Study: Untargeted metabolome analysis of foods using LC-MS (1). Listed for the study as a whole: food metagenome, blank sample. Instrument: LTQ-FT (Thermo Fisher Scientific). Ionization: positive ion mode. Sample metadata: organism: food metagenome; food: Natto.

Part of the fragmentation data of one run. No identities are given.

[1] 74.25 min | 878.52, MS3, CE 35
419.1824|145,
426.3077|120,
483.4186|136,
594.7029|173,
605.5574|139,
611.4562|94,
633.4670|628,
678.5540|107,
690.3867|645,
834.7033|300,
843.9312|98,
860.6144|999

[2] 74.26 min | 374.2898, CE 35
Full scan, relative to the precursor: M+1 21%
356.2759|999

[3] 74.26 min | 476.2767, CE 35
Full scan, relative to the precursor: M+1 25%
335.2901|412,
336.2784|999,
459.3769|62

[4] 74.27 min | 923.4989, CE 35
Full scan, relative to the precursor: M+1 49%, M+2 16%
405.3098|140,
423.1770|862,
567.1892|194,
581.3333|937,
593.7446|233,
613.4485|387,
663.6382|190,
713.4785|367,
725.1451|999,
743.4619|257,
752.2693|166,
793.4769|229,
824.4123|154,
832.7324|242,
862.2385|155,
873.3827|157,
904.7396|313,
905.7741|437

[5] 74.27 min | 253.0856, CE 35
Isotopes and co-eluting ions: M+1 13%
129.0598|90,
150.9688|999,
151.9913|84,
157.0225|46,
167.0948|50,
177.0505|42,
179.2002|43,
183.0295|48,
197.1101|53,
217.1286|97,
225.2182|339,
235.1905|403,
238.0886|216

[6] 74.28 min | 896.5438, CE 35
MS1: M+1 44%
343.1978|201,
554.3585|197,
630.1010|44,
698.5143|49,
734.5395|64,
795.3331|66,
877.9556|124,
878.5861|999,
881.3896|62,
882.1679|51,
883.9489|53

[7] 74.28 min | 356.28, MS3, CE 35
105.8843|215,
233.2624|52,
251.2471|65,
281.1907|43,
310.2225|102,
338.3374|999

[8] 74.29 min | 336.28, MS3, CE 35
109.2144|315,
118.9360|300,
121.0614|408,
122.0764|325,
133.0279|392,
134.0582|467,
136.0147|280,
147.0823|504,
150.1551|404,
161.0982|400,
162.0677|319,
174.1483|453,
188.1247|347,
202.2491|497,
244.2385|428,
262.3455|999,
276.3333|393,
318.2986|494

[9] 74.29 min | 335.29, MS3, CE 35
105.0482|228,
121.1345|434,
123.0958|467,
132.9777|896,
136.9591|319,
145.0190|228,
146.9500|708,
149.0044|434,
161.1383|999,
163.1177|233,
182.8214|324,
187.2728|809,
191.3875|218,
227.2651|202,
261.4645|481,
275.5411|560,
277.3769|461,
317.2705|339

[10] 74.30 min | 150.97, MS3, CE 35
94.9709|999

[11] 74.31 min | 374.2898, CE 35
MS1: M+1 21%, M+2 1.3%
356.2674|999

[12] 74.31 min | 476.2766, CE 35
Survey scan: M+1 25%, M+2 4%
335.3464|231,
336.2972|999,
459.2780|79

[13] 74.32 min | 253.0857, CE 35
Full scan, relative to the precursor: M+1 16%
128.9133|121,
151.0272|999,
151.9881|61,
153.2015|49,
164.9235|70,
179.0396|154,
194.0364|40,
206.9615|120,
208.0829|60,
211.1075|43,
217.2397|56,
225.1673|275,
235.1629|525,
237.9402|169,
238.9978|89

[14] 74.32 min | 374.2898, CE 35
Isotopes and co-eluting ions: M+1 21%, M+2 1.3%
357.2622|999

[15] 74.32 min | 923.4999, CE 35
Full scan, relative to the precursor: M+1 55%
423.2306|999,
491.5060|230,
581.3683|795,
613.4015|264,
633.7802|342,
671.7213|213,
711.3871|217,
718.9428|449,
725.1627|613,
766.6921|326,
774.5320|362,
823.4224|210,
842.1663|251,
856.3151|318,
881.7265|479,
904.5298|480,
905.3279|764,
907.6071|390

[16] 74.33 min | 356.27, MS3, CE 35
105.9333|234,
251.2152|112,
269.1830|60,
310.3564|93,
338.3717|999

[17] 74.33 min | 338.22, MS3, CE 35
166.9050|175,
245.1991|99,
256.1220|461,
263.1900|320,
281.2898|268,
292.4199|999,
302.3371|535,
310.2985|701,
315.8540|589,
320.4744|442

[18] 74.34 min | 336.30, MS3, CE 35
107.0170|250,
122.9125|274,
133.0333|382,
134.1716|449,
135.2204|457,
145.0210|229,
146.2462|374,
147.0706|397,
149.8464|255,
159.5382|523,
160.2224|675,
165.0681|286,
173.9592|567,
178.0070|292,
244.2164|292,
261.5178|301,
262.3450|999,
318.5427|404

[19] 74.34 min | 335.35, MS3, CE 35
108.9864|480,
117.2163|447,
119.1341|523,
121.0277|404,
133.1027|490,
135.1654|383,
137.1341|608,
145.0206|739,
159.2310|351,
161.0898|999,
163.1237|474,
173.1508|618,
187.0707|464,
227.2324|295,
243.2622|688,
261.2651|348,
263.2675|342,
276.0975|467

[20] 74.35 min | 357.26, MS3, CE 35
105.8692|116,
234.1858|86,
252.2267|192,
311.1746|220,
339.3299|999

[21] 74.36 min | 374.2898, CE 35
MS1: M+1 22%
356.2889|999

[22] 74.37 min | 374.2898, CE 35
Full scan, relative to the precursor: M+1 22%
357.2845|999

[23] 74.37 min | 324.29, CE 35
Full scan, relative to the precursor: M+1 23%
268.1699|600,
307.2551|999

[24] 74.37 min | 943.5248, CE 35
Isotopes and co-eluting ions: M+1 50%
564.1458|549,
647.5452|520,
700.7687|739,
742.2108|584,
752.1514|544,
757.4246|494,
765.5212|525,
771.9514|791,
818.3982|846,
831.6478|589,
849.2916|996,
851.9683|978,
872.9440|829,
874.2028|686,
878.9160|738,
883.9173|854,
925.8172|999,
931.0228|777

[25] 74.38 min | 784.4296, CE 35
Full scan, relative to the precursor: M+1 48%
300.6695|235,
400.6653|123,
482.1562|158,
495.7665|140,
505.3658|136,
508.0264|171,
531.5220|149,
547.7119|299,
570.7115|125,
626.5208|171,
672.3444|124,
695.4161|264,
700.8154|358,
721.8209|180,
752.0980|168,
766.1453|999,
766.9597|144,
768.6911|288

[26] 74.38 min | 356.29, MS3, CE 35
105.9074|234,
233.2488|57,
251.2416|130,
269.1328|44,
310.2263|101,
338.3085|999

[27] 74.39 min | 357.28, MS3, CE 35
105.9050|163,
107.0100|41,
119.9940|45,
252.2029|92,
269.9993|63,
311.3466|114,
339.3330|999

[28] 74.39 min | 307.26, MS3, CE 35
95.0409|999,
108.9901|924,
120.9586|563,
122.9946|441,
133.0664|581,
137.1008|555,
151.1830|763,
163.1973|518,
173.0838|755,
175.1118|641,
177.3123|441,
187.1434|907,
219.2840|378,
223.1850|886,
237.1279|702,
245.1835|444,
251.2477|418,
289.2556|659

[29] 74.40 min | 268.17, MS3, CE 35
212.0963|999

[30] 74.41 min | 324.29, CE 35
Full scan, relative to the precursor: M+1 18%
268.1171|451,
307.2731|999
